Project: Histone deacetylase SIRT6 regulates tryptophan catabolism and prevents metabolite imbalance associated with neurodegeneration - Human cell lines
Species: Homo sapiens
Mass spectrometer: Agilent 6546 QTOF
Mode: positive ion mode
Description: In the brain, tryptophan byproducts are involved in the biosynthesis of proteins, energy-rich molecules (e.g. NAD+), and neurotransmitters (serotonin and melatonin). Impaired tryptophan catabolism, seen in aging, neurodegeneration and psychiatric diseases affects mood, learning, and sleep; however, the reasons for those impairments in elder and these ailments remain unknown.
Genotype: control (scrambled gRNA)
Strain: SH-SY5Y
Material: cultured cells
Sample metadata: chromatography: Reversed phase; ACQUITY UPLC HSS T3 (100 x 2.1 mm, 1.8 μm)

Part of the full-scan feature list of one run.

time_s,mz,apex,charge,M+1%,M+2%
418,756.656,3.1e4,-,-,-
418,729.399,2.4e4,-,-,-
418,868.319,2.3e4,-,-,-
418,868.600,2.3e4,-,-,-
418,868.176,2.0e4,-,-,-
418,883.598,1.8e4,3,94,-
418,757.370,1.8e4,-,-,-
418,867.748,1.4e4,-,-,-
419,757.794,2.4e4,-,-,-
419,868.745,2.4e4,-,-,-
419,757.516,2.3e4,-,-,-
419,834.920,1.8e4,2,111,-
419,848.294,1.5e4,-,-,-
420,757.907,2.4e4,-,-,-
420,758.033,1.7e4,-,-,-
420,716.077,1.4e4,-,-,-
421,327.201,8.9e4,-,-,-
421,158.154,5.5e4,-,-,-
421,869.031,5.0e4,-,-,-
421,868.887,3.9e4,-,-,-
421,365.156,3.6e4,-,-,-
421,358.197,3.0e4,-,-,-
421,912.899,2.4e4,-,-,-
421,288.191,2.2e4,-,-,-
421,759.167,2.2e4,-,-,-
421,759.367,1.8e4,-,-,-
421,237.649,1.5e4,-,-,-
423,869.174,1.1e5,-,-,-
423,913.473,5.1e4,1,19,-
423,913.329,4.7e4,1,35,-
423,317.110,4.3e4,-,-,-
423,676.313,2.7e4,-,-,-
423,760.779,2.6e4,-,-,-
423,340.464,2.0e4,-,-,-
423,156.042,1.9e4,-,-,-
423,760.653,1.5e4,-,-,-
423,873.033,1.4e4,-,-,-
424,175.034,9.1e4,-,-,-
424,761.156,9.1e4,2,86,-
424,366.163,7.0e4,-,-,-
424,222.079,6.2e4,-,-,-
424,913.616,5.1e4,-,-,-
424,913.185,4.7e4,1,44,-
424,913.759,4.6e4,-,-,-
424,874.464,4.5e4,-,-,-
424,244.061,4.3e4,-,-,-
424,874.322,3.9e4,1,31,-
424,913.902,3.6e4,-,-,-
424,760.905,3.6e4,-,-,-
424,913.041,3.3e4,1,83,-
424,690.976,2.2e4,-,-,-
424,875.176,1.6e4,-,-,-
424,153.052,1.5e4,-,-,-
424,267.042,1.4e4,-,-,-
425,761.407,1.0e5,-,-,-
425,761.282,9.4e4,2,57,-
425,479.093,7.1e4,-,-,-
425,761.032,6.7e4,2,147,-
425,761.908,4.7e4,-,-,-
425,344.181,4.2e4,-,-,-
425,289.139,3.4e4,-,-,-
425,874.606,3.3e4,1,25,-
425,311.120,2.8e4,-,-,-
425,251.104,1.6e4,-,-,-
425,872.892,1.6e4,-,-,-
425,326.206,1.5e4,-,-,-
425,830.593,1.4e4,2,53,-
426,247.144,1.2e5,-,-,-
426,254.102,6.9e4,-,-,-
426,874.750,3.1e4,-,-,-
426,874.892,2.6e4,-,-,-
426,185.078,2.3e4,-,-,-
426,192.174,2.1e4,-,-,-
428,172.097,3.6e4,-,-,-
428,292.129,2.5e4,-,-,-
428,873.040,1.7e4,-,-,-
429,873.470,5.3e4,-,-,-
429,874.038,5.1e4,1,39,-
429,363.162,4.5e4,-,-,-
429,363.248,4.5e4,-,-,-
429,295.165,3.7e4,-,-,-
429,187.096,3.6e4,-,-,-
429,275.145,3.3e4,-,-,-
429,378.132,2.9e4,-,-,-
429,873.182,2.8e4,-,-,-
429,258.112,2.5e4,-,-,-
429,246.406,2.4e4,-,-,-
429,246.427,2.4e4,-,-,-
429,358.207,1.4e4,-,-,-
430,873.896,5.7e4,-,-,-
430,873.756,5.6e4,-,-,-
430,873.613,5.3e4,-,-,-
430,873.326,4.0e4,-,-,-
430,874.180,3.9e4,-,-,-
431,212.089,8.7e4,-,-,-
431,795.312,6.0e4,-,-,-
431,320.590,3.9e4,-,-,-
431,259.115,3.5e4,-,-,-
431,333.155,3.0e4,-,-,-
431,409.205,2.4e4,-,-,-
431,329.150,1.8e4,-,-,-
431,387.223,1.7e4,-,-,-
431,473.223,1.4e4,-,-,-
431,289.125,1.4e4,-,-,-
433,276.216,5.6e4,-,-,-
433,360.212,4.2e4,-,-,-
433,433.203,2.6e4,-,-,-
434,262.118,1.2e5,-,-,-
434,441.233,1.1e5,1,24,-
434,181.066,6.5e4,2,18,-
434,247.184,4.1e4,-,-,-
434,208.133,3.0e4,-,-,-
434,59.049,2.4e4,-,-,-
434,166.143,2.4e4,-,-,-
434,361.124,1.9e4,-,-,-
434,174.112,1.8e4,-,-,-
434,117.091,1.7e4,-,-,-
435,321.987,4.2e4,2,29,-
435,73.065,3.7e4,-,-,-
435,661.266,2.5e4,-,-,-
435,160.133,1.8e4,-,-,-
435,213.110,1.7e4,-,-,-
435,131.106,1.6e4,-,-,-
435,474.254,1.6e4,-,-,-
435,82.022,1.4e4,-,-,-
435,155.106,1.4e4,-,-,-
437,265.154,7.2e4,-,-,-
437,371.227,4.9e4,-,-,-
437,261.144,3.4e4,-,-,-
437,283.126,2.8e4,-,-,-
437,409.183,2.2e4,-,-,-
437,318.165,1.7e4,-,-,-
438,200.091,1.0e5,-,-,-
438,452.242,7.5e4,2,40,-
438,223.094,6.5e4,-,-,-
438,174.022,3.6e4,-,-,-
438,183.101,3.5e4,-,-,-
438,280.960,2.9e4,2,23,-
438,288.122,2.9e4,-,-,-
438,289.139,2.1e4,-,-,-
438,328.222,1.9e4,-,-,-
438,218.138,1.8e4,-,-,-
439,383.228,5.5e4,1,21,-
439,421.174,4.7e4,-,-,-
440,455.158,6.0e4,-,-,-
440,422.158,5.2e4,1,22,-
440,190.089,2.2e4,-,-,-
440,493.195,1.8e4,-,-,-
440,404.147,1.6e4,-,-,-
442,346.197,1.1e5,1,20,-
442,334.139,8.9e4,1,21,-
442,320.124,7.7e4,1,20,-
442,264.081,2.8e4,-,-,-
442,258.074,2.7e4,-,-,-
442,253.115,2.6e4,-,-,-
442,174.112,1.8e4,-,-,-
442,297.127,1.6e4,-,-,-
442,462.183,1.5e4,-,-,-
442,202.107,1.4e4,-,-,-
443,512.270,1.4e4,-,-,-
444,262.110,7.5e4,-,-,-
444,407.188,4.5e4,1,20,-
444,144.174,4.3e4,-,-,-
444,477.230,2.8e4,1,31,-
444,402.232,1.6e4,-,-,-
444,320.160,1.5e4,-,-,-
444,457.264,1.5e4,-,-,-
445,267.112,7.8e4,1,16,-
445,625.279,4.2e4,2,61,-
445,455.249,3.9e4,1,22,-
445,378.214,3.9e4,1,23,-
445,261.144,3.5e4,-,-,-
445,283.126,3.0e4,-,-,-
445,192.065,2.6e4,-,-,-
445,357.285,2.0e4,-,-,-
445,292.102,2.0e4,-,-,-
445,281.095,1.8e4,-,-,-
447,399.127,7.3e4,-,-,-
447,488.307,2.1e4,-,-,-
447,193.143,1.7e4,-,-,-
447,211.107,1.6e4,-,-,-
447,453.208,1.4e4,-,-,-
448,432.279,1.1e5,1,23,-
448,257.114,4.5e4,-,-,-
448,415.253,4.1e4,-,-,-
448,319.172,2.5e4,-,-,-
448,404.196,1.8e4,-,-,-
448,88.509,1.7e4,-,-,-
448,310.113,1.7e4,-,-,-
448,277.175,1.6e4,-,-,-
448,357.705,1.5e4,-,-,-
449,378.165,3.8e4,-,-,-
449,289.161,3.2e4,-,-,-
449,178.086,2.6e4,-,-,-
449,572.327,1.4e4,-,-,-
450,265.115,8.5e4,-,-,-
450,309.062,4.7e4,-,-,-
450,328.222,2.0e4,-,-,-
450,236.163,1.8e4,-,-,-
450,691.325,1.8e4,2,82,-
450,158.117,1.8e4,-,-,-
450,74.530,1.5e4,-,-,-
452,211.144,8.0e4,-,-,-
452,73.532,7.5e4,-,-,-
452,385.244,3.1e4,-,-,-
452,172.956,2.2e4,-,-,-
452,231.132,2.1e4,-,-,-
453,334.139,8.7e4,-,-,-
453,167.012,3.4e4,-,-,-
453,514.229,3.0e4,-,-,-
453,521.256,3.0e4,1,33,-
453,90.008,2.0e4,-,-,-
453,272.109,1.4e4,-,-,-
454,451.214,5.6e4,-,-,-
454,303.120,4.1e4,-,-,-
454,502.322,3.2e4,-,-,-
454,444.125,2.2e4,-,-,-
454,167.033,1.9e4,-,-,-
454,444.736,1.9e4,-,-,-
454,149.023,1.9e4,-,-,-
454,146.165,1.8e4,-,-,-
454,443.249,1.7e4,-,-,-
454,74.032,1.5e4,-,-,-
454,283.175,1.5e4,-,-,-
454,342.238,1.4e4,-,-,-
455,105.033,5.9e4,-,-,-
455,558.275,2.4e4,-,-,-
455,281.095,2.1e4,-,-,-
455,303.141,1.6e4,-,-,-
455,571.343,1.5e4,-,-,-
457,476.306,8.8e4,1,21,-
457,368.676,5.1e4,2,42,-
457,459.279,3.1e4,-,-,-
457,224.029,3.1e4,-,-,-
457,161.033,2.6e4,-,-,-
457,601.333,2.2e4,1,41,-
458,279.170,7.1e4,-,-,-
458,403.188,3.8e4,-,-,-
458,690.975,2.6e4,-,-,-
458,267.042,2.5e4,-,-,-
458,251.125,1.7e4,-,-,-
458,223.141,1.4e4,-,-,-
459,284.110,9.9e4,-,-,-
459,367.669,8.6e4,2,36,-
459,336.150,7.2e4,-,-,-
459,379.069,6.1e4,-,-,-
459,262.128,4.0e4,-,-,-
459,297.087,2.9e4,-,-,-
459,275.106,2.2e4,-,-,-
459,734.330,1.8e4,-,-,-
459,153.052,1.6e4,-,-,-
459,187.060,1.6e4,-,-,-
460,446.260,2.8e4,-,-,-
460,258.170,2.5e4,-,-,-
460,255.156,2.3e4,-,-,-
460,554.317,1.7e4,-,-,-
460,202.180,1.7e4,-,-,-
462,111.117,5.5e4,-,-,-
462,61.007,5.1e4,-,-,-
462,302.149,3.7e4,-,-,-
462,320.217,3.3e4,-,-,-
462,565.282,3.2e4,1,30,-
462,129.127,2.2e4,-,-,-
462,160.097,2.1e4,-,-,-
462,425.275,2.0e4,1,28,-
462,465.193,1.7e4,-,-,-
463,260.131,9.6e4,-,-,-
463,495.240,2.8e4,1,27,-
463,202.084,2.6e4,-,-,-
463,180.101,2.6e4,-,-,-
464,265.115,1.1e5,1,13,-
464,520.331,6.4e4,1,24,-
464,503.305,2.4e4,-,-,-
464,267.131,2.3e4,-,-,-
464,245.149,1.5e4,-,-,-
464,193.083,1.5e4,-,-,-
465,229.104,1.1e5,-,-,-
467,481.210,9.3e4,1,29,-
467,274.108,9.1e4,1,21,-
467,279.170,7.8e4,-,-,-
467,150.127,5.8e4,-,-,-
467,242.109,2.9e4,-,-,-
467,334.222,2.4e4,-,-,-
467,160.042,2.3e4,-,-,-
467,322.175,1.9e4,-,-,-
467,209.078,1.5e4,-,-,-
468,609.308,3.5e4,-,-,-
468,549.269,3.2e4,-,-,-
468,245.591,2.6e4,2,36,-
469,316.186,1.4e4,-,-,-
470,569.313,1.2e5,1,25,-
470,564.358,4.1e4,-,-,-
470,374.227,3.3e4,1,21,-
470,539.266,2.7e4,-,-,-
470,298.065,2.6e4,-,-,-
470,296.151,2.3e4,-,-,-
470,292.058,1.5e4,-,-,-
470,358.196,1.4e4,-,-,-
470,398.819,1.4e4,3,62,-
472,475.324,6.1e4,1,28,-
472,173.164,5.1e4,-,-,-
472,360.212,3.6e4,1,28,-
472,82.026,1.8e4,-,-,-
472,453.342,1.5e4,-,-,-
472,191.154,1.5e4,-,-,-
472,332.217,1.4e4,-,-,-
473,260.185,6.8e4,-,-,-
473,518.281,2.6e4,-,-,-
473,253.140,2.4e4,-,-,-
473,423.498,2.1e4,-,-,-
473,259.151,1.9e4,-,-,-
474,174.112,5.3e4,-,-,-
474,323.123,3.3e4,-,-,-
474,196.094,2.8e4,-,-,-
474,338.161,2.4e4,-,-,-
474,653.334,2.3e4,-,-,-
474,101.059,2.2e4,-,-,-
475,197.078,3.5e4,-,-,-
475,160.097,2.6e4,-,-,-
475,110.020,2.0e4,-,-,-
477,868.366,1.1e5,2,89,-
477,279.170,7.2e4,1,20,-
477,879.357,6.8e4,2,87,-
477,613.339,5.6e4,-,-,-
477,744.496,5.6e4,-,-,-
477,318.164,4.8e4,-,-,-
477,608.383,2.2e4,-,-,-
477,683.041,1.6e4,-,-,-
477,819.647,1.5e4,-,-,-
477,583.292,1.5e4,-,-,-
478,819.046,1.2e5,-,-,-
478,819.147,1.1e5,-,-,-
478,744.679,1.0e5,-,-,-
478,909.939,1.0e5,-,-,-
478,210.110,9.8e4,-,-,-
478,819.247,9.4e4,-,-,-
478,818.946,9.1e4,2,57,-
478,744.770,9.1e4,-,-,-
478,909.828,9.0e4,3,85,-
478,744.588,8.7e4,-,-,-
478,744.862,7.7e4,-,-,-
478,910.274,6.1e4,-,-,-
478,744.952,6.1e4,-,-,-
478,818.846,5.9e4,2,125,-
478,575.129,5.6e4,-,-,-
478,909.717,5.0e4,3,186,-
478,289.067,4.8e4,-,-,-
478,188.128,4.6e4,-,-,-
478,682.707,3.8e4,-,-,-
478,745.044,3.7e4,-,-,-
478,819.548,3.1e4,-,-,-
478,682.790,3.0e4,-,-,-
478,818.745,2.7e4,-,-,-
478,909.604,2.6e4,-,-,-
478,682.623,2.5e4,3,82,-
478,857.169,2.5e4,2,125,-
478,281.096,2.4e4,-,-,-
478,327.188,2.3e4,-,-,-
478,682.540,2.3e4,3,116,-
478,745.134,2.2e4,-,-,-
478,170.117,2.1e4,-,-,-
478,821.246,2.0e4,-,-,-
478,714.978,1.7e4,-,-,-
478,821.343,1.7e4,-,-,-
478,128.107,1.6e4,-,-,-
478,922.721,1.6e4,-,-,-
478,225.109,1.5e4,-,-,-
478,745.226,1.4e4,-,-,-
479,779.519,5.5e4,-,-,-
479,779.609,5.5e4,-,-,-
479,857.369,4.7e4,-,-,-
479,779.427,4.7e4,-,-,-
479,779.701,4.6e4,-,-,-
479,857.470,4.4e4,-,-,-
479,857.269,3.7e4,2,60,-
479,767.084,3.6e4,-,-,-
479,952.631,3.5e4,-,-,-
479,714.726,3.3e4,-,-,-
479,952.408,3.3e4,3,102,-
479,779.792,3.2e4,-,-,-
479,744.407,2.9e4,-,-,-
479,779.336,2.7e4,-,-,-
479,905.643,2.6e4,-,-,-
479,714.559,2.6e4,3,97,-
479,779.882,2.5e4,-,-,-
479,952.854,2.5e4,-,-,-
479,803.844,2.0e4,2,83,-
479,912.270,1.9e4,3,90,-
479,779.244,1.7e4,-,-,-
479,830.549,1.7e4,-,-,-
479,912.381,1.6e4,-,-,-
479,714.476,1.6e4,3,198,-
479,659.825,1.5e4,-,-,-
479,768.315,1.4e4,-,-,-
480,830.507,1.0e5,-,-,-
480,602.157,9.7e4,-,-,-
480,712.007,6.8e4,-,-,-
480,805.156,6.7e4,-,-,-
480,711.935,6.0e4,-,-,-
480,905.825,5.7e4,-,-,-
